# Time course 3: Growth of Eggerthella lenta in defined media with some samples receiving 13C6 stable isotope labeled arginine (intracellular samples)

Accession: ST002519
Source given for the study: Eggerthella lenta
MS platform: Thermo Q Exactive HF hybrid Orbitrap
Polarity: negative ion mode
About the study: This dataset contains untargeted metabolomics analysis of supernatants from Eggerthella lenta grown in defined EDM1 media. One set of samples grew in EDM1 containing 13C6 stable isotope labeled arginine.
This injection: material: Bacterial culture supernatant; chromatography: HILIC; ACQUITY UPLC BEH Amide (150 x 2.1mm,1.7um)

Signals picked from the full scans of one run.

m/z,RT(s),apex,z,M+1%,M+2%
198.9178,573,7.1e3,-,-,-
144.9554,574,1.7e4,-,-,-
100.9525,574,1.6e4,-,-,-
212.1300,574,1.3e4,-,-,-
144.9302,574,8.9e3,-,-,-
362.8758,575,1.6e4,-,-,-
400.8573,575,1.3e4,-,-,-
128.0619,575,1.0e4,-,-,-
212.0635,575,8.5e3,-,-,-
115.9161,576,1.5e4,-,-,-
116.0577,576,1.0e4,-,-,-
115.8987,577,3.4e4,-,-,-
146.9342,577,2.0e4,-,-,-
212.0164,577,1.2e4,-,-,-
464.8793,578,8.3e3,-,-,-
474.8348,579,1.2e4,-,-,-
268.8778,579,1.2e4,-,-,-
260.9164,580,6.2e4,-,-,-
266.8823,580,2.7e4,-,-,-
338.8594,580,2.6e4,-,-,-
330.8993,580,2.2e4,-,-,-
334.8703,580,1.7e4,-,-,-
154.9050,580,1.6e4,-,-,-
406.8471,580,1.6e4,-,-,-
218.8539,580,1.6e4,-,-,-
150.9164,580,1.5e4,-,-,-
410.8430,580,1.4e4,-,-,-
388.8420,580,1.4e4,-,-,-
402.8576,580,9.4e3,-,-,-
191.8583,580,9.2e3,-,-,-
136.8945,580,9.0e3,-,-,-
392.8381,580,8.6e3,-,-,-
309.8569,580,8.5e3,-,-,-
189.8620,580,8.5e3,-,-,-
100.0405,580,8.3e3,-,-,-
413.8819,580,8.3e3,-,-,-
332.8470,580,8.3e3,-,-,-
544.8220,580,8.1e3,-,-,-
486.7908,580,7.6e3,-,-,-
148.9188,580,5.8e4,-,-,-
